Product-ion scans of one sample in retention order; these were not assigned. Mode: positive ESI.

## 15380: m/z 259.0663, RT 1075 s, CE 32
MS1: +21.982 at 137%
# M/Z	Int.
245.0512	100
231.0393	5
227.0497	8
219.8754	16
218.8680	17
215.0404	92
201.8629	8
201.0246	7
197.0300	14
185.0292	27
183.0158	6
167.0196	9

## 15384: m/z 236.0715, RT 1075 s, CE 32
# M/Z	Int.
222.0308	9
221.9555	16
208.0433	7
207.9675	18
193.9960	7
192.9181	7
191.9812	6
189.9572	13
177.9993	6
176.0226	34
175.9971	23
174.0062	78
147.9889	8
144.9566	6
130.9435	19
127.9679	15
125.9722	39
119.9510	12
118.9422	6
108.9594	30
107.9616	100
106.9638	11
106.9440	12
105.0336	15
102.9472	7
101.9400	11
100.9454	6
93.9459	6
90.9761	10
89.9504	7
86.0965	11
85.9447	6
83.9299	20
75.9358	10
67.9345	5
51.9403	17

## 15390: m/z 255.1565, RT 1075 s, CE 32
# M/Z	Int.
241.0417	42
230.8906	35
227.0235	39
223.0934	37
216.8935	36
212.8819	75
196.9563	36
166.9439	23
98.9854	26
87.0804	100
84.9601	24
76.9338	62
59.9307	23

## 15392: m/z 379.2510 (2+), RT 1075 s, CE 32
# M/Z	Int.
507.1739	32
370.2455	35
350.9285	38
350.4055	100
347.1720	55
329.3995	31
217.6316	36
94.5352	22
94.1594	20
83.9282	26

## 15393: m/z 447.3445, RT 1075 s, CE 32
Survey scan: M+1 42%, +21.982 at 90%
# M/Z	Int.
447.3509	100
415.2336	4
301.8110	4
149.0228	6
136.9194	3
91.0544	6

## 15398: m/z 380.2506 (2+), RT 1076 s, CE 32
# M/Z	Int.
221.1518	17
199.7622	9
100.1124	100
96.9957	10

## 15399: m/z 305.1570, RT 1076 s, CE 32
# M/Z	Int.
305.1580	100
290.9630	14
277.8524	2
272.9527	3
242.9052	7
234.8993	9
232.8820	2
230.8666	4
221.8839	5
220.8840	51
219.8751	14
218.8682	37
217.8568	3
216.8907	5
203.8800	11
202.8733	32
201.8655	13
184.8636	2
102.9485	3
84.9379	4
67.9350	11
51.9404	7

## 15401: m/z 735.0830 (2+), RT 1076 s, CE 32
# M/Z	Int.
872.6186	7
735.0836	6
636.3904	5
635.3896	40
634.3890	100
633.3911	33
581.5376	5
580.5381	33
579.5350	76
575.3159	13
427.8066	6
376.3948	12
342.3069	7
341.3046	31
314.2766	6
313.2736	31
264.2695	5
259.0016	17
258.0041	5
184.0735	42
109.1015	6
104.1072	9

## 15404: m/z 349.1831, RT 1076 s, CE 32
# M/Z	Int.
349.1830	100
320.9585	6
302.9460	5
272.9825	7
218.8898	4
216.8730	4
200.8787	5
139.0151	1

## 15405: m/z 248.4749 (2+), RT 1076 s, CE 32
# M/Z	Int.
445.6874	12
289.9167	22
236.9616	18
236.4554	37
235.0189	20
234.0277	44
233.1545	15
229.4479	26
227.9532	27
227.4520	100
220.4443	33
207.8769	13
189.0074	19
188.0233	49
187.9880	13
186.3022	13
186.0054	17
161.0113	14
159.0647	72
147.9911	32
146.9747	31
99.0451	19
96.9375	14
87.0786	11
75.9746	12
64.5254	11

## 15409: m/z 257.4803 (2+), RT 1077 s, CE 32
# M/Z	Int.
363.3656	9
242.9975	15
227.9603	8
227.4534	20
224.9866	33
219.8784	18
218.8823	37
217.8837	39
216.8925	11
210.9719	100
203.8816	18
202.8876	49
201.8877	9
200.8990	10
199.8750	19
197.9608	15
196.9564	73
194.9772	46
182.9420	12
180.9613	87
176.6674	9
166.9463	12
146.9741	13
125.0264	37
118.7575	7
89.5924	8
74.0615	8
72.0017	9
67.9347	11
62.1092	8
60.7425	9
57.0701	13
51.9398	8

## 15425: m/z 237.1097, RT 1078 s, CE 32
# M/Z	Int.
225.0760	6
223.0641	100
222.9506	11
209.0335	16
207.0676	23
207.0299	6
204.9998	10
191.0217	18
190.9854	4
189.0063	8
177.0051	9
173.0103	6
161.0093	9
160.9763	6
158.9951	7
150.9883	14
148.9726	13
146.9959	5
132.9780	7
131.0000	7
126.9690	11
122.9736	10
120.9596	6
118.9414	5
116.9845	6
108.9594	90
107.0515	10
106.9436	51
94.9427	10
93.9346	9
91.0573	7
90.9764	5
76.9323	11
73.0469	22
71.0492	24
60.9380	5

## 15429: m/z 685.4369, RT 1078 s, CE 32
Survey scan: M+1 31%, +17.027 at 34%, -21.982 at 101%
# M/Z	Int.
685.4323	100
653.4625	2
415.2339	3
387.2037	3
385.2244	1
317.2091	3
313.1645	2
209.0833	4
203.0223	2
201.0427	2
197.1707	2
195.0697	2
191.0212	2
189.0049	3
187.0255	3
185.0125	2
184.0732	14
181.0518	2
173.0100	4
148.9740	1
88.0756	2
86.0954	1

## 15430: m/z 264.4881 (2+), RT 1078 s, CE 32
# M/Z	Int.
290.9158	4
289.9185	14
271.9081	5
243.9633	7
243.4646	21
241.8607	5
236.9571	16
236.4570	45
235.9606	4
234.9598	13
234.4594	45
229.9517	6
229.4499	9
227.9520	33
227.4518	100
226.9541	5
224.8799	5
220.9429	7
220.4440	24
218.4472	6
211.4416	4
210.8811	8
209.8787	9
208.8826	7
206.8656	5
203.8811	6
201.8656	4
146.9741	19
136.9537	4
135.9707	4
128.9647	6
114.9484	5
96.9380	8
74.9379	11
72.9376	7
57.9352	6

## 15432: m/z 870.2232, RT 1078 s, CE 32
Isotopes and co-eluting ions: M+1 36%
# M/Z	Int.
870.2120	100
585.1860	45
264.2682	23
184.0739	86
86.0970	17

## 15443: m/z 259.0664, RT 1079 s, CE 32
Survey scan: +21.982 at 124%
# M/Z	Int.
245.0506	100
231.0389	5
227.0527	10
220.8828	6
219.8766	20
218.8678	14
215.0402	98
213.0287	5
203.8818	4
201.8661	8
201.0250	8
197.0302	15
185.0296	29
167.0199	12
67.9349	7
51.9402	4

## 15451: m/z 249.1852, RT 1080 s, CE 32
# M/Z	Int.
249.1861	100
236.9584	1
235.0218	1
233.1541	9
227.9519	2
217.1249	1
217.0108	1
208.8798	1
189.0068	3
162.9937	1
161.0953	1
147.9907	3
146.9745	2
128.9645	1
116.9856	1
115.0749	1
96.9379	1
95.0859	1
89.9156	1
85.0640	1

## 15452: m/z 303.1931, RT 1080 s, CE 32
# M/Z	Int.
288.9764	16
275.8526	22
274.9038	100
271.1538	13
260.8873	17
257.8430	17
256.8897	20
249.8887	9
244.8879	68
240.9044	13
232.8965	30
230.8772	20
226.8815	22
218.8895	87
217.8834	19
216.8716	58
214.8792	9
212.8697	8
203.8861	13
202.8823	15
201.8866	16
200.8796	57
199.8730	24
196.8727	10
132.0836	7
90.9771	9
80.9485	9
67.9350	15
65.9408	10

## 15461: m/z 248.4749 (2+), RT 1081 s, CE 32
# M/Z	Int.
469.5423	16
289.9180	32
236.4569	48
234.0272	46
233.1550	32
229.4492	36
227.9521	52
227.4528	100
220.4432	32
217.3790	16
217.0105	22
216.0210	18
203.0298	20
189.9389	19
189.0070	42
188.0895	23
188.0225	75
186.0064	34
179.3650	14
163.0403	18
159.0924	14
159.0653	69
147.9907	38
146.9740	38
128.9655	16
116.9847	14
115.0748	14
105.0336	13
102.4761	14
99.0438	23
96.9375	21
83.0839	11
72.9556	12
62.2925	13

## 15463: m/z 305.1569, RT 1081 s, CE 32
# M/Z	Int.
305.1581	100
290.9636	15
277.8527	3
272.9519	3
242.9061	8
234.9000	10
232.8841	4
230.8653	4
221.8848	4
220.8840	58
219.8754	16
218.8683	46
217.8575	4
216.8901	7
203.8797	12
202.8735	38
201.8658	16
200.8553	3
102.9479	3
84.9374	4
67.9351	13
51.9403	9

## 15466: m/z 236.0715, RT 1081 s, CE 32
# M/Z	Int.
225.9785	5
222.0281	8
221.9967	7
221.9552	16
208.0461	15
207.9672	18
198.9283	5
193.9976	12
192.9181	8
190.0386	10
189.9579	15
179.9299	6
176.0224	39
175.9970	19
174.0059	78
156.1008	5
146.0112	8
139.9888	5
130.9434	20
127.9673	15
125.9716	38
121.9783	8
119.9510	10
109.9586	6
108.9592	20
107.9616	100
106.9639	15
106.9445	8
105.0342	13
104.9485	7
101.9411	8
90.9773	9
83.9297	16
75.9360	7
67.9347	9
51.9404	18

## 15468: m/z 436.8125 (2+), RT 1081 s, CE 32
# M/Z	Int.
436.8191	13
428.3116	10
427.8091	32
427.3073	13
293.1527	12
259.0021	12
184.0736	100
183.4623	8
135.1207	9
86.0960	19
70.3141	8

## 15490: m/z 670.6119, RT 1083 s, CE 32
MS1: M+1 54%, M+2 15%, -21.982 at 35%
# M/Z	Int.
670.6059	100
303.2314	1
74.5173	1
74.5073	2
74.5006	1

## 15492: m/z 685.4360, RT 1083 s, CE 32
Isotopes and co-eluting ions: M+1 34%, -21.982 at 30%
# M/Z	Int.
685.4329	100
670.4019	1
317.2132	2
184.0730	4

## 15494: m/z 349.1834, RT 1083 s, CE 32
# M/Z	Int.
349.1828	100
320.9608	7
302.9463	5
272.9825	7
268.9938	1
232.9044	1
228.8729	1
218.8928	5
216.8732	4
200.8797	4
139.0159	2
137.9940	1
80.9471	1
64.9775	1

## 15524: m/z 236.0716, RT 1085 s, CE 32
# M/Z	Int.
236.0753	7
222.0298	7
221.9544	14
208.0511	11
207.9675	17
198.9298	8
194.0004	14
190.0399	8
189.9580	15
176.0283	42
174.0064	76
155.9942	7
146.0115	6
144.9592	8
139.9874	6
131.9976	7
130.9434	18
127.9684	19
125.9717	35
121.9783	7
119.9518	12
109.9581	6
108.9595	27
107.9617	100
106.9644	18
106.9441	9
105.0337	13
104.9488	8
101.9409	11
93.9460	8
90.9767	7
86.0967	8
83.9301	16
80.9476	7
75.9359	9
51.9404	17

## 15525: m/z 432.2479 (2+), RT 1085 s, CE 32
# M/Z	Int.
550.3257	5
479.3313	20
478.3289	100
419.2581	10
386.1639	8
190.0032	4
189.0076	5
184.0735	42
169.9780	7
168.9720	4
163.0153	18
155.9622	10
140.9847	5
125.0003	14
86.0965	44
71.0729	4

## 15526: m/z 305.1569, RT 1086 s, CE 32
# M/Z	Int.
305.1578	100
290.9624	16
277.8513	2
276.8545	2
272.9498	3
242.9048	8
236.8785	3
234.8994	10
232.8815	3
230.8662	5
221.8849	6
220.8839	60
219.8745	16
218.8681	45
217.8574	4
216.8907	7
203.8801	13
202.8733	40
201.8653	17
184.8642	3
102.9480	4
84.9376	4
68.9428	3
67.9350	15
51.9404	9

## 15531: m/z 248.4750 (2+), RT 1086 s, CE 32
# M/Z	Int.
425.9580	11
289.9171	26
236.4557	39
234.0250	36
233.1525	31
229.9497	14
229.4502	19
227.9518	34
227.4516	100
220.9455	17
220.4426	46
217.0078	18
216.0894	14
208.8824	18
189.0057	30
188.0219	68
186.0060	25
163.0409	13
162.9887	12
159.0646	58
147.9906	32
146.9745	47
115.0754	15
99.0435	19
96.9379	16
90.0530	11
90.0392	11
57.0701	11
55.6802	11

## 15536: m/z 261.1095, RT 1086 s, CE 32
# M/Z	Int.
247.0535	40
220.8802	100
219.8760	29
218.8689	32
217.0376	35
208.8820	15
202.8696	43
133.9755	21
102.9477	17
84.9375	22
67.9350	27
51.9404	16

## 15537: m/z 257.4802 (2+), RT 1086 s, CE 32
# M/Z	Int.
302.7814	15
242.9945	11
234.4580	10
230.8700	8
227.4512	11
224.9898	25
220.8839	10
219.8807	13
218.8840	42
217.8821	39
216.8836	11
214.9674	11
212.9866	9
211.0141	10
210.9715	100
203.8854	17
202.8865	43
200.8945	8
199.8774	8
197.9581	12
196.9558	65
194.9778	31
182.9406	11
180.9610	63
166.9465	16
146.9729	11
144.9583	10
140.0683	11
125.0253	35
96.9382	10
80.9482	20
63.3267	9
56.4033	7
52.8201	8
51.9404	9

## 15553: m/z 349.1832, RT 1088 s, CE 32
# M/Z	Int.
349.1832	100
334.9748	1
320.9631	7
302.9476	6
272.9812	8
268.9903	1
250.9686	1
228.8743	1
219.8827	1
218.8917	4
217.8836	1
216.8731	4
201.8839	1
200.8785	6
199.0008	1
139.0157	2
112.0520	1
82.1105	1
80.9481	1

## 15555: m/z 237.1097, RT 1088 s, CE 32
# M/Z	Int.
225.0788	6
223.0635	74
223.0124	7
222.9567	15
209.0356	12
207.0673	15
207.0312	6
204.9995	10
191.0192	16
190.9848	7
189.0049	8
177.0054	7
161.0095	9
160.9731	9
150.9886	10
148.9725	14
146.9934	5
136.9532	5
134.9579	5
132.9785	7
126.9691	10
122.9739	11
120.9582	10
108.9593	100
107.0513	7
106.9437	47
94.9425	9
93.9350	11
91.0561	6
90.9753	7
82.9440	9
77.9408	5
76.9323	10
73.0472	15
71.0494	21
60.9382	6

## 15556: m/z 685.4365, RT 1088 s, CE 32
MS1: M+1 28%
# M/Z	Int.
685.4336	100
302.8116	1
184.0740	3
121.0569	1

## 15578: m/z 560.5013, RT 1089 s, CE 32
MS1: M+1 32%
# M/Z	Int.
560.5025	100
80.9483	2

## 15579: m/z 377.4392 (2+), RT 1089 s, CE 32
# M/Z	Int.
578.4403	7
362.8979	8
358.9163	13
358.4135	28
356.9178	16
356.4154	22
349.9076	59
349.4081	100
348.9162	21
347.4141	11
346.9190	13
340.9088	17
340.4020	31
337.4077	11
331.3987	13
331.1782	9
328.9023	12
328.4003	20
321.3780	14
316.9615	17
314.9644	9
298.9495	9
297.9561	9
297.2405	19
296.9551	23
281.3750	10
278.9437	16
260.9324	10
220.8858	7
218.8698	9
208.8805	7
203.8807	8
202.8751	11
100.9495	6
90.9769	9
80.9482	9

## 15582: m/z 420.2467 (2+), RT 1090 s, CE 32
# M/Z	Int.
723.7490	5
479.3279	22
478.3299	100
420.2483	6
362.1648	17
361.1727	8
223.0264	5
211.0219	4
190.0042	6
186.0059	4
184.0730	32
181.0242	7
169.9754	5
163.0147	19
155.9617	9
149.0599	6
149.0233	9
125.0003	15
121.7742	5
90.9762	5
86.0965	41
85.1010	5
80.9474	7
71.0858	7
62.7244	4

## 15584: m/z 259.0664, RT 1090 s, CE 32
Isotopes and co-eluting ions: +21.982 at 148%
# M/Z	Int.
245.0506	100
231.0380	6
227.0518	9
220.8839	5
219.8754	16
218.8683	22
215.0403	92
203.8826	6
201.8652	8
201.0240	9
197.0297	11
185.0296	30
167.0196	7
67.9349	6

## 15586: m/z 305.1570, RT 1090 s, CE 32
# M/Z	Int.
305.1580	100
290.9626	18
277.8541	3
272.9518	3
242.9048	8
234.8995	10
232.8838	4
230.8656	4
221.8839	6
220.8839	59
219.8748	16
218.8680	45
217.8581	4
216.8893	7
203.8799	13
202.8734	38
201.8654	16
184.8629	3
102.9482	3
84.9380	4
67.9350	12
51.9403	8

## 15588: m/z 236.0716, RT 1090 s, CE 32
# M/Z	Int.
222.0317	8
221.9937	8
221.9559	16
208.0475	16
207.9692	20
204.0203	9
198.9286	6
193.9980	15
192.9170	6
190.0414	8
189.9570	12
181.9253	10
176.0222	45
175.9970	18
174.0062	75
130.9435	16
127.9682	14
125.9711	35
121.9775	11
119.9516	11
118.9434	9
108.9592	23
107.9616	100
106.9636	16
106.9442	11
105.0340	14
101.9408	11
93.9463	6
90.9770	8
89.9512	7
86.0970	9
83.9298	16
80.9479	8
75.9359	10
67.9350	9
51.9403	9

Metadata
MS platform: Thermo Q Exactive HF-X Orbitrap
Study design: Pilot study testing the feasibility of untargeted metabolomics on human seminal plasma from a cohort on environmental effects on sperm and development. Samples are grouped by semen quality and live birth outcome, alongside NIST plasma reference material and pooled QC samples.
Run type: pooled QC
This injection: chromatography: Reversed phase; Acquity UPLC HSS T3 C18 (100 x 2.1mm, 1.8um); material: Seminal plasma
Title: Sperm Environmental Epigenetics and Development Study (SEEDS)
